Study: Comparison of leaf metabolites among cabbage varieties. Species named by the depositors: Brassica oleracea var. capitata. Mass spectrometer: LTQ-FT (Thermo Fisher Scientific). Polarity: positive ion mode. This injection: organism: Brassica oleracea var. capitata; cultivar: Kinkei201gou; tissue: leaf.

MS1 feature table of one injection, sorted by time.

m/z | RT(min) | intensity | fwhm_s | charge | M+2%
327.271 | 42.29 | 1.3e4 | 10 | - | -
688.491 | 42.29 | 1.1e4 | 18 | - | -
741.469 | 42.29 | 9.7e3 | 10 | - | -
778.559 | 42.29 | 9.1e3 | 84 | - | -
480.308 | 42.32 | 3.9e4 | 12 | - | -
545.944 | 42.32 | 1.5e4 | 24 | - | -
1123.535 | 42.32 | 7.7e3 | 16 | - | -
727.363 | 42.36 | 3.5e4 | 282 | - | -
1123.717 | 42.36 | 2.4e4 | 58 | - | -
932.609 | 42.36 | 1.8e4 | 39 | - | -
1495.774 | 42.36 | 1.7e4 | 24 | - | -
610.272 | 42.36 | 1.4e4 | 20 | - | -
579.365 | 42.36 | 1.0e4 | 34 | - | -
266.232 | 42.39 | 3.9e4 | 30 | - | -
1293.755 | 42.39 | 1.2e4 | 56 | - | -
724.462 | 42.39 | 7.1e3 | 28 | - | -
342.732 | 42.39 | 7.1e3 | 16 | - | -
836.537 | 42.42 | 3.5e4 | 360 | - | -
378.018 | 42.46 | 1.2e4 | 12 | - | -
810.939 | 42.46 | 1.2e4 | 90 | - | -
1101.615 | 42.49 | 1.5e4 | 42 | - | -
583.426 | 42.49 | 1.1e4 | 14 | - | -
834.524 | 42.49 | 1.0e4 | 16 | - | -
753.552 | 42.52 | 3.8e4 | 123 | - | -
327.271 | 42.52 | 1.7e4 | 129 | - | -
376.021 | 42.52 | 1.3e4 | 18 | - | -
383.367 | 42.52 | 8.7e3 | 68 | - | -
611.263 | 42.52 | 8.2e3 | 14 | - | -
382.029 | 42.55 | 3.1e4 | 30 | - | -
610.296 | 42.55 | 1.5e4 | 42 | - | -
606.385 | 42.55 | 1.3e4 | 50 | - | -
1318.757 | 42.55 | 1.2e4 | 12 | - | -
753.516 | 42.55 | 9.8e3 | 18 | - | -
1139.584 | 42.55 | 9.1e3 | 20 | - | -
810.956 | 42.55 | 7.1e3 | 48 | - | -
702.477 | 42.59 | 9.2e3 | 24 | - | -
540.927 | 42.62 | 7.5e3 | 16 | - | -
379.047 | 42.62 | 7.0e3 | 56 | - | -
709.496 | 42.66 | 2.0e4 | 20 | - | -
621.376 | 42.66 | 1.6e4 | 64 | - | -
